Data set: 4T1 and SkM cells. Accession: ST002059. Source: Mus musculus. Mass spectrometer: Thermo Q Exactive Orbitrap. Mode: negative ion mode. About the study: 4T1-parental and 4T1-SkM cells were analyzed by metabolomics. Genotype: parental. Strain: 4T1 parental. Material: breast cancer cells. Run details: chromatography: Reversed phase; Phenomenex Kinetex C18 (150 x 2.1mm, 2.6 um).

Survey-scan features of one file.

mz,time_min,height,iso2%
111.044,1.47,3.4e3,-
118.941,1.47,3.0e3,-
118.926,1.48,1.6e4,-
73.039,1.48,1.3e4,-
76.003,1.48,3.3e3,-
112.014,1.49,6.0e3,-
147.040,1.49,4.5e3,-
181.072,1.49,4.2e3,-
76.969,1.49,3.4e3,-
147.066,1.49,3.2e3,-
172.957,1.50,1.7e4,-
145.051,1.50,7.7e3,-
188.980,1.50,4.4e3,-
138.018,1.50,4.0e3,-
174.863,1.50,4.0e3,-
301.907,1.50,3.5e3,-
269.212,1.50,4.8e3,-
199.919,1.50,4.6e3,-
169.122,1.50,3.6e3,-
144.029,1.50,3.2e3,-
102.026,1.51,4.0e3,-
164.949,1.51,3.9e3,-
125.054,1.51,3.4e3,-
312.095,1.52,6.1e4,-
326.111,1.52,1.8e4,-
134.972,1.52,8.4e3,-
266.090,1.52,7.6e3,-
92.006,1.52,4.7e3,-
177.040,1.53,6.1e3,-
171.011,1.54,3.3e4,-
118.926,1.54,1.9e4,-
191.947,1.54,5.2e3,-
112.998,1.54,4.7e3,-
114.030,1.55,7.5e3,-
120.923,1.55,5.3e3,-
192.964,1.55,4.2e3,-
153.066,1.55,3.8e3,-
120.037,1.55,3.7e3,-
129.017,1.55,3.3e3,-
176.983,1.56,6.6e3,-
190.954,1.56,6.2e3,-
95.979,1.56,5.4e3,-
211.929,1.56,4.3e3,-
67.029,1.56,3.4e3,-
123.038,1.56,3.4e3,-
183.138,1.56,3.3e3,-
168.102,1.56,3.3e3,-
149.054,1.56,3.2e3,-
211.134,1.56,2.9e3,-
187.097,1.57,8.7e4,-
131.045,1.58,1.3e4,-
156.040,1.58,9.7e3,-
156.920,1.58,9.0e3,-
121.941,1.58,8.9e3,-
135.956,1.58,7.2e3,-
153.029,1.58,7.2e3,-
139.014,1.58,5.2e3,-
218.959,1.58,3.9e3,-
153.055,1.58,3.1e3,-
92.928,1.59,8.5e3,-
116.042,1.59,4.1e3,-
142.025,1.60,7.8e3,-
130.050,1.60,7.6e3,-
143.034,1.60,4.2e3,-
134.024,1.60,2.8e3,-
73.015,1.61,6.7e3,-
66.008,1.61,6.5e3,-
118.013,1.61,6.5e3,-
94.003,1.61,4.6e3,-
124.014,1.61,4.5e3,-
142.982,1.61,3.7e3,-
100.963,1.61,3.3e3,-
120.034,1.61,2.7e3,-
159.040,1.62,7.7e3,-
242.911,1.62,5.7e3,-
91.029,1.63,6.5e4,-
116.034,1.63,5.4e4,-
84.027,1.63,3.4e4,-
72.008,1.63,3.2e4,-
103.002,1.63,2.6e4,-
99.005,1.63,2.0e4,-
117.029,1.63,1.7e4,-
105.029,1.63,8.8e3,-
106.013,1.63,6.9e3,-
140.034,1.63,6.8e3,-
215.914,1.63,6.6e3,-
179.947,1.63,5.4e3,-
87.027,1.63,5.0e3,-
91.920,1.63,4.3e3,-
97.028,1.63,4.2e3,-
102.026,1.63,3.8e3,-
158.006,1.63,3.6e3,-
158.045,1.63,3.3e3,-
87.019,1.63,3.5e4,-
100.984,1.63,2.1e4,-
112.003,1.63,7.0e3,-
328.876,1.63,3.9e3,-
246.937,1.63,3.9e3,-
138.018,1.64,6.2e3,-
135.019,1.64,5.7e3,-
108.027,1.64,4.9e3,-
145.024,1.64,4.2e3,-
76.011,1.64,3.8e3,-
115.002,1.64,3.4e3,-
130.956,1.64,3.3e3,-
112.026,1.64,3.1e3,-
96.019,1.65,1.2e4,-
121.030,1.65,1.0e4,-
104.017,1.65,7.0e3,-
133.941,1.65,3.4e3,-
84.019,1.66,1.2e4,-
144.974,1.66,3.4e3,-
197.903,1.66,3.3e3,-
133.024,1.66,3.0e3,-
90.018,1.67,4.8e4,-
128.045,1.67,1.1e4,-
104.034,1.67,9.5e3,-
158.056,1.67,4.2e3,-
180.041,1.67,4.0e3,-
96.976,1.67,3.9e3,-
186.051,1.67,3.5e3,-
165.006,1.67,3.1e3,-
232.869,1.67,2.8e3,-
118.926,1.68,1.8e4,-
101.034,1.69,3.4e4,-
85.039,1.69,9.4e3,-
150.030,1.69,8.6e3,-
173.056,1.69,8.3e3,-
165.836,1.69,6.3e3,-
184.072,1.69,5.3e3,-
196.072,1.69,5.0e3,-
126.038,1.69,4.1e3,-
171.040,1.69,4.0e3,-
147.019,1.69,3.8e3,-
95.024,1.69,9.3e4,-
180.033,1.69,4.9e4,-
148.051,1.69,4.4e4,-
137.034,1.69,4.3e4,-
127.050,1.69,4.0e4,-
121.039,1.69,2.9e4,-
139.050,1.69,2.2e4,-
98.035,1.69,2.1e4,-
166.061,1.69,1.8e4,-
93.008,1.69,1.5e4,-
175.062,1.69,1.5e4,-
169.061,1.69,1.2e4,-
193.072,1.69,1.2e4,-
178.061,1.69,1.1e4,-
238.913,1.69,1.1e4,-
162.066,1.69,1.0e4,-
133.040,1.69,8.9e3,-
162.930,1.69,8.5e3,-
137.046,1.69,8.0e3,-
151.050,1.69,7.6e3,-
160.051,1.69,7.2e3,-
151.061,1.69,6.5e3,-
187.097,1.70,1.0e5,-
91.029,1.70,9.6e4,-
82.028,1.70,8.9e4,-
276.182,1.70,6.2e4,-
124.050,1.70,6.1e4,-
110.035,1.70,5.7e4,-
165.018,1.70,4.7e4,-
134.035,1.70,4.0e4,-
137.023,1.70,3.6e4,-
123.055,1.70,3.6e4,-
132.056,1.70,3.6e4,-
120.055,1.70,3.3e4,-
130.040,1.70,3.0e4,-
138.066,1.70,2.8e4,-
145.051,1.70,2.4e4,-
150.066,1.70,2.4e4,-
163.062,1.70,2.0e4,-
157.061,1.70,1.8e4,-
118.040,1.70,1.7e4,-
161.935,1.70,1.3e4,-
94.028,1.70,1.3e4,-
164.071,1.70,1.1e4,-
104.024,1.70,1.1e4,-
111.055,1.70,9.0e3,-
81.044,1.70,8.9e3,-
189.078,1.70,8.1e3,-
135.055,1.70,8.0e3,-
163.039,1.70,7.2e3,-
158.938,1.70,6.7e3,-
94.040,1.70,5.7e3,-
274.166,1.71,8.0e4,-
247.119,1.71,4.6e4,-
230.140,1.71,3.3e4,-
159.938,1.71,2.8e4,-
164.021,1.71,2.6e4,-
133.051,1.71,2.0e4,-
107.035,1.71,1.9e4,-
158.978,1.71,1.9e4,-
259.119,1.71,1.7e4,-
105.044,1.71,1.6e4,-
197.081,1.71,1.5e4,-
92.928,1.71,1.2e4,-
171.066,1.71,1.1e4,-
147.067,1.71,1.1e4,-
136.893,1.71,1.0e4,-
219.851,1.71,8.2e3,-
177.077,1.71,6.7e3,-
115.919,1.72,8.2e4,-
145.086,1.72,4.1e4,-
199.097,1.72,3.2e4,-
189.112,1.72,2.5e4,-
332.172,1.72,1.5e4,-
245.139,1.72,1.5e4,-
215.092,1.72,1.5e4,-
288.146,1.72,1.4e4,-
217.108,1.72,1.1e4,-
229.108,1.72,1.1e4,-
130.982,1.72,4.5e3,-
227.092,1.73,6.7e4,-
453.064,1.73,5.4e4,-
171.047,1.73,2.8e4,-
273.135,1.73,2.6e4,-
154.086,1.73,1.9e4,-
153.091,1.73,1.2e4,-
225.113,1.73,9.5e3,-
235.064,1.73,9.2e3,-
139.112,1.73,8.5e3,-
259.155,1.73,8.3e3,-
130.094,1.73,6.0e3,-
170.081,1.73,5.3e3,-
135.044,1.74,9.5e4,-
101.059,1.74,9.1e4,-
244.155,1.74,5.1e4,-
200.129,1.74,5.0e4,-
183.102,1.74,4.9e4,-
118.926,1.74,4.1e4,-
258.135,1.74,1.8e4,-
167.019,1.74,1.7e4,-
288.182,1.74,1.6e4,-
125.096,1.74,1.5e4,-
302.161,1.74,1.4e4,-
173.081,1.74,1.3e4,-
219.106,1.74,9.8e3,-
256.236,1.74,6.2e3,-
144.110,1.74,6.1e3,-
262.976,1.75,8.3e4,-
227.041,1.75,3.4e4,-
179.071,1.75,3.0e4,-
231.124,1.75,1.2e4,-
271.155,1.75,1.1e4,-
111.044,1.75,5.2e3,-
227.129,1.75,1.1e5,-
241.574,1.75,1.0e5,-
234.064,1.75,6.2e4,-
287.150,1.75,3.9e4,-
127.112,1.75,3.8e4,-
275.150,1.75,3.4e4,-
269.140,1.75,3.2e4,-
193.090,1.75,2.9e4,-
483.153,1.75,2.8e4,-
243.124,1.75,1.8e4,-
239.129,1.75,1.7e4,-
255.124,1.75,1.6e4,-
171.077,1.75,1.4e4,-
179.056,1.75,1.4e4,-
76.967,1.75,1.2e4,-
141.066,1.75,9.7e3,-
249.078,1.76,9.6e4,-
235.101,1.76,3.3e4,-
161.063,1.76,2.9e4,-
167.107,1.76,2.7e4,-
141.127,1.76,2.4e4,-
257.140,1.76,2.2e4,-
161.045,1.76,2.1e4,-
165.055,1.76,2.0e4,-
186.121,1.76,1.9e4,-
181.086,1.76,9.6e3,-
283.264,1.76,9.5e3,-
283.155,1.76,9.0e3,-
409.988,1.76,6.6e3,-
157.068,1.77,7.4e4,-
369.228,1.77,4.3e4,-
221.085,1.77,3.8e4,-
342.001,1.77,3.5e4,-
169.047,1.77,2.7e4,-
287.064,1.77,1.7e4,-
253.112,1.77,1.0e4,-
383.010,1.77,9.9e3,-
285.171,1.77,9.3e3,-
159.047,1.77,8.5e3,-
185.092,1.77,7.1e3,-
130.956,1.77,6.9e3,-
301.166,1.77,6.9e4,-
168.102,1.77,5.6e4,-
305.033,1.77,3.0e4,-
262.096,1.77,2.8e4,-
295.155,1.77,2.8e4,-
122.023,1.77,2.5e4,-
283.118,1.77,2.5e4,-
289.166,1.77,2.4e4,-
344.979,1.77,2.3e4,-
197.154,1.77,2.1e4,-
342.999,1.77,1.5e4,-
311.080,1.77,1.4e4,-
303.145,1.77,1.4e4,-
216.853,1.77,1.3e4,-
345.155,1.77,1.1e4,-
126.055,1.77,8.1e3,-
313.129,1.78,9.3e4,-
199.133,1.78,7.8e4,-
175.079,1.78,7.4e4,-
223.101,1.78,5.7e4,-
251.113,1.78,4.5e4,-
465.145,1.78,4.4e4,-
479.160,1.78,4.0e4,-
180.972,1.78,3.9e4,-
205.107,1.78,3.8e4,-
319.044,1.78,3.5e4,-
93.000,1.78,3.0e4,-
155.143,1.78,2.6e4,-
341.003,1.78,2.5e4,-
411.188,1.78,2.3e4,-
177.094,1.78,2.2e4,-
184.915,1.78,2.1e4,-
247.137,1.78,2.0e4,-
278.051,1.78,1.9e4,-
199.170,1.78,1.6e4,-
158.126,1.78,1.5e4,-
360.139,1.78,1.4e4,-
136.039,1.78,1.4e4,-
111.007,1.78,1.0e4,-
123.044,1.78,8.1e3,-
88.011,1.78,6.6e3,-
249.153,1.79,7.8e4,-
185.081,1.79,2.3e4,-
237.116,1.79,1.8e4,-
99.044,1.79,1.5e4,-
289.129,1.79,1.5e4,-
128.070,1.79,1.2e4,-
124.039,1.79,1.0e4,-
108.044,1.79,8.7e3,-
105.018,1.79,4.3e4,-
209.085,1.79,3.8e4,-
76.968,1.79,3.4e4,-
255.160,1.79,1.8e4,-
99.007,1.79,1.7e4,-
145.922,1.79,1.5e4,-
127.896,1.79,1.5e4,-
167.071,1.79,9.4e3,-
116.042,1.79,8.9e3,-
150.055,1.79,6.0e3,-
360.130,1.80,1.0e5,-
144.922,1.80,9.9e4,-
118.926,1.80,8.9e4,-
353.031,1.80,8.9e4,-
377.076,1.80,6.2e4,-
595.276,1.80,6.1e4,-
394.975,1.80,5.9e4,-
365.122,1.80,5.8e4,-
82.953,1.80,5.8e4,-
411.127,1.80,4.9e4,-
339.089,1.80,4.4e4,-
425.144,1.80,4.4e4,-
355.028,1.80,3.9e4,-
194.988,1.80,3.8e4,-
71.012,1.80,3.1e4,-
276.058,1.80,3.0e4,-
82.040,1.80,2.7e4,-
169.159,1.80,2.2e4,-
101.932,1.80,1.8e4,-
84.950,1.80,1.7e4,-
360.067,1.80,1.4e4,-
125.060,1.80,1.4e4,-
223.046,1.80,1.2e4,-
211.170,1.80,9.8e3,-
137.060,1.80,9.0e3,-
132.867,1.80,7.8e3,-
377.021,1.81,7.8e4,13
301.041,1.81,7.6e4,-
329.110,1.81,4.9e4,-
135.970,1.81,4.0e4,-
281.088,1.81,2.8e4,-
397.060,1.81,2.5e4,-
222.066,1.81,2.4e4,-
185.154,1.81,2.4e4,-
349.106,1.81,2.1e4,-
373.150,1.81,1.8e4,-
323.039,1.81,1.8e4,-
436.988,1.81,8.9e3,-
147.027,1.81,8.9e3,-
154.050,1.81,8.7e3,-
240.160,1.81,9.5e4,-
367.031,1.81,3.8e4,-
215.009,1.81,2.7e4,-
125.899,1.81,2.7e4,-
302.099,1.81,2.1e4,-
261.153,1.81,1.6e4,-
321.081,1.81,1.6e4,-
327.164,1.81,1.5e4,-
249.116,1.81,1.3e4,-
238.102,1.81,1.3e4,-
289.077,1.81,1.2e4,-
155.082,1.82,2.2e4,-
116.070,1.82,1.8e4,-
